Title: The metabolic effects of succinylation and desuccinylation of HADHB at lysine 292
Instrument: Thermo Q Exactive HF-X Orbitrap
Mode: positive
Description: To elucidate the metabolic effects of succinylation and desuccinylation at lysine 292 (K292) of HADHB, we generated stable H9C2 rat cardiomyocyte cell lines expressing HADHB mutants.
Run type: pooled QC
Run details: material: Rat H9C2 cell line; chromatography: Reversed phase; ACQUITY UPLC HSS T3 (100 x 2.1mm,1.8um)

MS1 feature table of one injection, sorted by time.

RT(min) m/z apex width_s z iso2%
7.81 721.507 5.4e6 5 1 11
7.81 737.476 2.5e6 5 1 20
7.81 83.061 1.8e6 5 1 7
7.81 744.587 7.0e5 8 - -
7.82 677.483 6.7e6 5 1 8
7.82 693.455 3.2e6 5 1 16
7.84 649.425 5.1e6 7 1 14
7.84 656.528 1.5e6 5 1 -
7.85 612.507 2.0e6 5 1 -
7.85 598.489 1.1e6 6 1 -
7.86 605.401 7.5e6 6 1 13
7.86 591.432 1.8e6 6 - -
7.86 104.103 7.1e5 5 - -
7.87 606.402 2.0e6 5 1 -
7.89 735.566 7.3e5 8 - -
7.90 575.413 5.4e6 5 1 7
7.90 619.441 2.3e6 5 1 -
7.90 547.359 1.4e6 5 1 -
7.90 591.386 1.4e6 5 1 -
7.90 554.462 1.0e6 5 1 -
7.91 531.386 8.6e6 4 1 4
7.91 561.376 5.3e6 6 1 11
7.91 568.477 1.2e6 6 1 -
7.91 499.358 8.0e5 4 1 -
7.92 487.360 3.5e6 5 1 4
7.95 457.348 8.3e5 8 1 -
7.95 443.336 7.7e5 8 1 -
7.96 496.419 7.1e6 5 1 5
7.96 517.349 3.3e6 5 1 12
7.96 524.453 9.1e5 8 1 -
7.99 413.325 8.9e5 6 1 -
8.03 950.696 1.1e6 6 1 14
8.03 911.631 1.0e6 6 1 15
8.04 906.673 2.3e6 5 1 16
8.04 927.603 7.4e5 6 1 23
8.05 862.640 4.2e6 4 1 14
8.05 867.597 1.9e6 6 1 -
8.05 883.576 1.3e6 5 1 22
8.08 818.624 6.6e6 6 1 15
8.08 823.574 3.4e6 5 1 -
8.08 839.546 2.0e6 6 1 19
8.09 774.596 9.4e6 5 1 12
8.09 779.548 6.0e6 5 1 15
8.09 786.606 2.8e6 14 - -
8.09 795.526 2.3e6 5 1 16
8.11 730.570 1.0e7 6 1 -
8.11 735.521 7.2e6 5 1 9
8.11 751.495 2.6e6 6 1 18
8.11 100.064 1.1e6 5 - -
8.14 707.476 4.0e6 7 1 17
8.14 714.570 8.6e5 7 1 -
8.16 663.444 7.2e6 6 1 14
8.16 670.545 1.2e6 6 1 -
8.16 656.528 8.7e5 6 1 -
8.20 759.573 9.9e5 37 - -
8.22 786.595 2.8e6 13 - -
8.22 809.587 7.5e5 26 - -
8.23 619.416 4.2e6 5 1 14
8.23 626.519 1.0e6 6 1 -
8.25 83.061 5.7e6 3 1 -
8.25 113.071 1.1e6 5 - -
8.25 112.051 7.4e5 3 - -
8.27 761.593 1.6e6 12 - -
8.28 559.418 7.0e6 8 1 6
8.29 554.463 4.0e6 9 1 7
8.29 575.391 1.2e6 9 1 -
8.38 920.682 9.3e5 6 1 22
8.38 925.649 8.0e5 5 1 16
8.41 876.666 1.8e6 6 1 17
8.41 881.619 1.5e6 5 1 15
8.41 897.592 7.3e5 6 1 27
8.42 837.591 2.3e6 5 1 12
8.43 832.632 2.5e6 5 1 -
8.43 853.560 1.0e6 5 1 22
8.45 788.612 3.9e6 7 1 11
8.45 793.566 2.8e6 6 1 12
8.47 744.580 5.6e6 6 1 16
8.47 749.533 4.7e6 7 - -
8.47 765.512 1.8e6 6 - -
8.47 647.467 1.7e6 8 - -
8.50 700.557 9.8e6 7 1 10
8.50 721.487 3.0e6 7 1 15
8.51 705.510 9.5e6 7 1 -
8.54 604.450 7.5e5 6 1 -
8.57 661.485 9.1e6 9 1 7
8.59 656.527 8.8e6 8 1 10
8.59 677.457 2.7e6 8 1 16
8.59 786.595 1.7e6 12 - -
8.59 761.583 1.6e6 15 - -
8.63 124.087 2.8e6 3 1 -
8.73 834.593 7.0e6 4 - -
8.73 97.076 6.9e6 3 - -
8.73 794.568 6.4e6 4 1 -
8.73 101.072 4.9e6 4 - -
8.73 793.564 4.8e6 6 - -
8.73 799.539 4.0e6 2 - -
8.73 800.549 3.5e6 2 - -
8.73 86.950 2.6e6 2 - -
8.73 111.092 2.2e6 8 - -
8.73 85.077 1.7e6 2 - -
